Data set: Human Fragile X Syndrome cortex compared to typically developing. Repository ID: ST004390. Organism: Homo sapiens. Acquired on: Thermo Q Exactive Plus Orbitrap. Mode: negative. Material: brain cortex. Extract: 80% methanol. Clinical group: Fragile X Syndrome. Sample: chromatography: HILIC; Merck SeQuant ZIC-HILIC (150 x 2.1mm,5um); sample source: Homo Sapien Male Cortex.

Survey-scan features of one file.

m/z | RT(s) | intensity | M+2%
375.218 | 110 | 3.5e4 | -
605.326 | 110 | 3.3e4 | -
255.160 | 110 | 3.3e4 | -
436.283 | 110 | 6.2e4 | -
453.282 | 110 | 5.7e4 | -
436.255 | 110 | 4.7e4 | -
604.325 | 110 | 3.8e4 | -
299.186 | 110 | 3.2e4 | -
741.041 | 111 | 3.1e5 | -
165.040 | 111 | 2.7e5 | -
81.338 | 111 | 2.6e5 | -
81.301 | 111 | 2.1e5 | -
249.113 | 111 | 1.3e5 | -
496.268 | 111 | 1.3e5 | -
187.133 | 111 | 1.0e5 | -
727.359 | 111 | 8.6e4 | -
731.025 | 111 | 8.1e4 | -
509.157 | 111 | 7.2e4 | -
81.413 | 111 | 6.9e4 | -
554.310 | 111 | 6.8e4 | -
722.016 | 111 | 6.4e4 | -
149.009 | 111 | 6.0e4 | -
879.608 | 111 | 5.6e4 | -
270.117 | 111 | 5.1e4 | -
406.148 | 112 | 3.2e5 | 8
317.161 | 112 | 5.1e4 | -
354.237 | 112 | 4.0e4 | -
463.303 | 112 | 3.1e4 | -
213.149 | 113 | 2.0e5 | -
480.310 | 113 | 1.8e5 | -
155.107 | 113 | 9.7e4 | -
199.133 | 113 | 9.3e4 | -
80.300 | 113 | 9.2e4 | -
80.263 | 113 | 8.6e4 | -
241.144 | 113 | 7.6e4 | -
153.091 | 113 | 7.1e4 | -
750.384 | 113 | 6.8e4 | -
137.060 | 113 | 6.7e4 | -
80.337 | 113 | 5.5e4 | -
221.082 | 113 | 5.2e4 | -
115.039 | 113 | 5.1e4 | -
229.144 | 113 | 4.9e4 | -
271.119 | 113 | 4.5e4 | -
379.198 | 113 | 3.7e4 | -
229.181 | 113 | 3.6e4 | -
452.279 | 113 | 2.0e5 | -
258.117 | 113 | 8.8e4 | -
329.234 | 113 | 4.5e4 | -
407.221 | 113 | 4.3e4 | -
381.204 | 113 | 3.8e4 | -
393.229 | 113 | 3.6e4 | -
99.044 | 114 | 1.5e5 | -
202.090 | 114 | 1.3e5 | -
215.165 | 114 | 8.4e4 | -
177.091 | 114 | 7.4e4 | -
314.143 | 114 | 6.7e4 | -
198.078 | 114 | 6.7e4 | -
225.113 | 114 | 6.5e4 | -
195.102 | 114 | 5.8e4 | -
189.077 | 114 | 5.6e4 | -
97.065 | 114 | 4.8e4 | -
95.049 | 114 | 4.6e4 | -
225.089 | 114 | 3.5e4 | -
557.329 | 114 | 2.5e5 | -
288.255 | 114 | 3.6e4 | -
155.070 | 116 | 2.4e5 | -
353.234 | 116 | 1.9e5 | -
227.129 | 116 | 1.6e5 | -
113.060 | 116 | 1.5e5 | -
157.051 | 116 | 1.4e5 | -
241.108 | 116 | 1.2e5 | -
952.512 | 116 | 8.4e4 | -
273.135 | 116 | 6.8e4 | -
942.988 | 116 | 6.2e4 | -
211.097 | 116 | 5.2e4 | -
301.159 | 116 | 3.7e4 | -
682.259 | 116 | 3.4e4 | -
343.132 | 116 | 3.1e4 | -
141.091 | 117 | 1.4e5 | -
252.086 | 117 | 1.4e5 | -
125.096 | 117 | 5.9e4 | -
189.131 | 117 | 5.1e4 | -
117.018 | 117 | 4.9e4 | -
374.176 | 117 | 6.1e4 | -
328.213 | 117 | 4.5e4 | -
528.293 | 117 | 4.2e4 | -
337.123 | 117 | 3.7e4 | -
615.315 | 117 | 3.4e4 | -
347.634 | 119 | 4.5e4 | -
245.049 | 119 | 4.1e4 | -
366.134 | 119 | 4.0e4 | -
343.213 | 119 | 3.3e4 | -
277.156 | 119 | 3.2e5 | -
328.224 | 119 | 5.4e4 | -
315.023 | 119 | 4.5e4 | -
340.626 | 119 | 3.7e4 | -
406.273 | 119 | 3.4e4 | -
358.169 | 119 | 3.4e4 | -
79.781 | 120 | 1.6e5 | -
79.744 | 120 | 1.4e5 | -
246.080 | 120 | 1.1e5 | -
168.102 | 120 | 1.1e5 | -
369.228 | 120 | 9.8e4 | -
201.113 | 120 | 9.4e4 | -
360.160 | 120 | 5.4e4 | -
259.119 | 120 | 5.4e4 | -
114.018 | 120 | 4.0e4 | -
399.680 | 120 | 3.2e4 | -
514.285 | 120 | 3.2e4 | -
159.084 | 121 | 3.5e5 | -
78.743 | 121 | 2.9e5 | -
243.171 | 121 | 2.5e5 | -
159.102 | 121 | 2.3e5 | -
726.699 | 121 | 2.0e5 | -
718.081 | 121 | 1.7e5 | -
740.381 | 121 | 1.6e5 | -
133.051 | 121 | 1.2e5 | -
185.117 | 121 | 1.1e5 | -
340.224 | 121 | 7.9e4 | -
189.002 | 121 | 6.2e4 | -
213.078 | 121 | 5.8e4 | -
225.007 | 121 | 4.6e4 | -
515.681 | 121 | 3.8e4 | -
625.038 | 122 | 3.1e5 | -
624.787 | 122 | 2.8e5 | -
279.081 | 122 | 2.5e5 | -
699.006 | 122 | 1.6e5 | -
263.140 | 122 | 1.2e5 | -
228.160 | 122 | 1.1e5 | -
321.095 | 122 | 1.0e5 | -
540.941 | 122 | 7.4e4 | -
272.096 | 122 | 5.2e4 | -
364.188 | 122 | 5.0e4 | -
431.229 | 122 | 4.8e4 | -
350.151 | 122 | 4.2e4 | -
649.340 | 122 | 4.0e4 | -
301.166 | 122 | 3.6e4 | -
314.209 | 122 | 3.2e4 | -
171.102 | 123 | 3.5e5 | -
723.695 | 123 | 3.5e5 | -
828.729 | 123 | 3.2e5 | -
805.382 | 123 | 3.2e5 | -
745.052 | 123 | 3.1e5 | -
185.027 | 123 | 2.7e5 | -
177.055 | 123 | 2.5e5 | -
78.706 | 123 | 2.5e5 | -
819.720 | 123 | 2.3e5 | -
79.855 | 123 | 1.9e5 | -
80.820 | 123 | 1.7e5 | -
261.128 | 123 | 1.7e5 | -
715.023 | 123 | 1.6e5 | -
485.486 | 123 | 1.6e5 | -
80.783 | 123 | 1.6e5 | -
628.302 | 123 | 1.4e5 | -
550.285 | 123 | 1.3e5 | -
315.145 | 123 | 1.2e5 | -
188.010 | 123 | 1.1e5 | -
145.086 | 123 | 9.6e4 | -
245.139 | 123 | 9.2e4 | -
275.105 | 123 | 8.9e4 | -
127.075 | 123 | 8.7e4 | -
332.154 | 123 | 8.6e4 | -
173.117 | 123 | 8.2e4 | -
133.065 | 123 | 7.7e4 | -
385.224 | 123 | 7.5e4 | -
243.124 | 123 | 7.4e4 | -
538.269 | 123 | 7.3e4 | -
379.777 | 123 | 7.1e4 | -
607.539 | 123 | 6.8e4 | -
153.991 | 123 | 6.2e4 | -
538.520 | 123 | 6.0e4 | -
301.121 | 123 | 5.7e4 | -
639.056 | 123 | 5.6e4 | -
531.010 | 123 | 5.5e4 | -
538.018 | 123 | 5.5e4 | -
139.075 | 123 | 5.4e4 | -
257.139 | 123 | 5.4e4 | -
330.138 | 123 | 5.3e4 | -
275.150 | 123 | 5.3e4 | -
607.791 | 123 | 5.0e4 | -
213.113 | 123 | 5.0e4 | -
409.223 | 123 | 4.1e4 | -
316.167 | 123 | 4.1e4 | -
617.799 | 123 | 2.6e5 | -
581.184 | 123 | 2.1e5 | -
628.553 | 123 | 1.7e5 | -
330.204 | 123 | 1.7e5 | -
637.972 | 123 | 1.6e5 | -
551.219 | 123 | 1.4e5 | -
300.193 | 123 | 1.2e5 | -
485.236 | 123 | 1.2e5 | -
624.555 | 123 | 1.0e5 | -
624.302 | 123 | 8.7e4 | -
610.539 | 123 | 8.5e4 | -
621.041 | 123 | 7.2e4 | -
551.002 | 123 | 7.0e4 | -
555.053 | 123 | 6.2e4 | -
547.053 | 123 | 6.2e4 | -
603.531 | 123 | 5.5e4 | -
555.254 | 123 | 5.5e4 | -
465.286 | 123 | 4.6e4 | -
683.816 | 123 | 3.9e4 | -
620.791 | 123 | 3.9e4 | -
607.289 | 123 | 3.8e4 | -
315.182 | 123 | 3.8e4 | -
326.208 | 123 | 3.6e4 | -
207.012 | 124 | 2.4e5 | -
558.261 | 124 | 2.2e5 | -
157.086 | 124 | 1.6e5 | -
558.010 | 124 | 1.5e5 | -
182.045 | 124 | 1.2e5 | -
227.140 | 124 | 1.0e5 | -
479.302 | 124 | 9.9e4 | -
218.082 | 124 | 9.6e4 | -
523.242 | 124 | 9.4e4 | -
273.128 | 124 | 9.1e4 | -
460.177 | 124 | 7.8e4 | -
555.455 | 124 | 7.4e4 | -
286.177 | 124 | 6.9e4 | -
478.478 | 124 | 6.7e4 | -
478.228 | 124 | 6.2e4 | -
551.252 | 124 | 6.1e4 | -
631.563 | 124 | 5.8e4 | -
199.097 | 124 | 5.4e4 | -
316.188 | 124 | 5.3e4 | -
306.077 | 124 | 4.9e4 | -
546.852 | 124 | 4.5e4 | -
547.254 | 124 | 4.2e4 | -
551.288 | 124 | 3.5e4 | -
243.160 | 124 | 3.5e4 | -
643.342 | 125 | 7.3e4 | -
247.112 | 125 | 5.8e4 | -
432.181 | 125 | 5.4e4 | -
339.079 | 125 | 4.9e4 | -
261.134 | 125 | 4.2e4 | -
631.312 | 125 | 4.1e4 | -
366.215 | 125 | 3.8e4 | -
555.315 | 125 | 3.7e4 | -
359.111 | 125 | 3.6e4 | -
971.479 | 126 | 1.6e5 | -
107.049 | 126 | 7.8e4 | -
293.151 | 126 | 6.2e4 | -
277.123 | 126 | 3.8e4 | -
184.097 | 127 | 1.0e5 | -
570.169 | 127 | 7.0e4 | -
118.903 | 129 | 2.6e5 | -
116.906 | 129 | 2.6e5 | -
203.001 | 129 | 1.0e5 | -
518.299 | 129 | 6.2e4 | -
241.119 | 129 | 4.9e4 | -
120.900 | 130 | 1.0e5 | -
930.488 | 130 | 4.6e4 | -
137.060 | 130 | 4.2e4 | -
213.143 | 130 | 3.6e4 | -
101.944 | 130 | 3.5e4 | -
91.029 | 132 | 1.1e5 | -
131.035 | 132 | 6.1e4 | -
140.071 | 134 | 3.5e4 | -
114.055 | 136 | 2.7e5 | -
116.071 | 136 | 2.0e5 | -
91.029 | 136 | 1.5e5 | -
103.557 | 136 | 5.8e4 | -
162.957 | 136 | 4.0e4 | -
94.992 | 136 | 3.8e4 | -
151.050 | 136 | 3.7e4 | -
267.078 | 136 | 3.6e4 | -
143.070 | 137 | 6.1e4 | -
722.687 | 137 | 4.0e4 | -
213.963 | 139 | 7.4e4 | -
123.901 | 139 | 4.5e4 | -
79.745 | 139 | 3.2e4 | -
919.990 | 139 | 3.1e4 | -
722.354 | 140 | 3.3e4 | -
135.944 | 142 | 4.5e4 | -
942.486 | 142 | 4.1e4 | -
83.024 | 143 | 3.4e5 | -
188.092 | 143 | 2.2e5 | -
90.008 | 143 | 1.8e5 | -
91.029 | 143 | 1.7e5 | -
150.066 | 143 | 1.2e5 | -
198.078 | 143 | 5.0e4 | -
173.046 | 143 | 4.7e4 | -
218.996 | 143 | 4.2e4 | -
203.092 | 143 | 3.7e4 | -
134.006 | 143 | 3.6e4 | -
190.073 | 143 | 3.5e4 | -
113.034 | 143 | 3.2e4 | -
165.077 | 143 | 3.2e4 | -
121.051 | 145 | 1.4e5 | -
131.035 | 145 | 1.4e5 | -
133.051 | 145 | 1.1e5 | -
175.062 | 145 | 7.3e4 | -
202.073 | 145 | 6.1e4 | -
172.062 | 145 | 5.7e4 | -
187.062 | 145 | 5.1e4 | -
177.077 | 145 | 4.6e4 | -
146.035 | 145 | 4.2e4 | -
212.094 | 145 | 4.2e4 | -
210.078 | 145 | 4.1e4 | -
161.082 | 145 | 4.1e4 | -
183.067 | 145 | 3.9e4 | -
116.024 | 145 | 3.8e4 | -
160.051 | 145 | 3.8e4 | -
213.089 | 145 | 3.6e4 | -
151.039 | 145 | 3.4e4 | -
184.062 | 145 | 3.4e4 | -
156.056 | 145 | 3.4e4 | -
119.024 | 145 | 3.3e4 | -
138.019 | 148 | 6.6e4 | -
185.154 | 148 | 5.7e4 | -
850.971 | 148 | 3.4e4 | -
103.557 | 150 | 4.5e4 | -
132.056 | 153 | 3.0e5 | -
90.008 | 153 | 1.9e5 | -
131.035 | 153 | 1.2e5 | -
172.062 | 153 | 5.0e4 | -
183.067 | 153 | 3.2e4 | -
103.502 | 155 | 4.5e4 | -
127.050 | 156 | 4.1e4 | -
916.974 | 156 | 3.2e4 | -
74.989 | 158 | 3.9e4 | -
722.687 | 159 | 4.3e4 | -
77.968 | 159 | 4.0e4 | -
930.989 | 159 | 3.7e4 | -
728.042 | 159 | 3.2e4 | -
735.415 | 159 | 3.2e4 | -
131.070 | 164 | 7.9e4 | -
91.029 | 166 | 1.5e5 | -
158.071 | 166 | 3.3e4 | -
621.295 | 168 | 6.0e4 | -
614.287 | 168 | 4.1e4 | -
942.989 | 168 | 3.5e4 | -
149.060 | 168 | 3.4e4 | -
101.060 | 169 | 1.9e5 | -
188.986 | 169 | 1.2e5 | -
103.557 | 169 | 3.2e4 | -
621.545 | 170 | 6.5e4 | -
191.057 | 171 | 2.6e5 | -
145.051 | 171 | 2.5e5 | -
130.040 | 171 | 2.2e5 | -
157.051 | 171 | 2.0e5 | -
131.035 | 171 | 2.0e5 | -
171.067 | 171 | 2.0e5 | -
105.045 | 171 | 1.7e5 | -
118.040 | 171 | 1.6e5 | -
159.067 | 171 | 1.3e5 | -
122.035 | 171 | 1.0e5 | -
144.056 | 171 | 9.3e4 | -
146.071 | 171 | 8.1e4 | -
162.066 | 171 | 8.1e4 | -
198.078 | 171 | 7.8e4 | -
172.062 | 171 | 7.6e4 | -
189.078 | 171 | 6.9e4 | -
146.035 | 171 | 6.1e4 | -
160.051 | 171 | 5.9e4 | -
225.089 | 171 | 5.1e4 | -
183.067 | 171 | 5.1e4 | -
116.024 | 171 | 4.9e4 | -
200.094 | 171 | 4.8e4 | -
202.073 | 171 | 4.7e4 | -
214.073 | 171 | 4.6e4 | -
210.078 | 171 | 4.5e4 | -
156.056 | 171 | 4.5e4 | -
174.078 | 171 | 4.3e4 | -
212.094 | 171 | 4.2e4 | -
203.093 | 171 | 3.8e4 | -
139.050 | 171 | 3.2e4 | -
196.062 | 171 | 3.1e4 | -
285.088 | 172 | 7.6e4 | -
137.035 | 172 | 4.7e4 | -
201.077 | 172 | 3.9e4 | -
647.318 | 172 | 3.8e4 | -
165.077 | 172 | 3.8e4 | -
111.055 | 172 | 3.5e4 | -
227.104 | 172 | 3.5e4 | -
176.082 | 172 | 3.2e4 | -
102.055 | 174 | 3.5e5 | -
171.011 | 174 | 1.8e5 | -
133.086 | 174 | 6.6e4 | -
119.024 | 174 | 3.8e4 | -
128.034 | 175 | 2.8e5 | -
175.062 | 175 | 1.0e5 | -
227.140 | 175 | 5.9e4 | -
134.071 | 175 | 4.8e4 | -
190.073 | 175 | 3.9e4 | -
119.060 | 175 | 3.8e4 | -
97.039 | 175 | 3.5e4 | -
164.046 | 175 | 3.3e4 | -
152.046 | 175 | 3.2e4 | -
91.029 | 177 | 2.1e5 | -
92.024 | 177 | 1.4e5 | -
98.948 | 177 | 1.3e5 | -
136.051 | 177 | 1.3e5 | -
134.046 | 177 | 8.5e4 | -
149.046 | 177 | 5.4e4 | -
158.081 | 177 | 5.3e4 | -
125.035 | 177 | 5.2e4 | -
213.089 | 177 | 5.1e4 | -
133.040 | 177 | 5.1e4 | -
96.055 | 177 | 4.2e4 | -
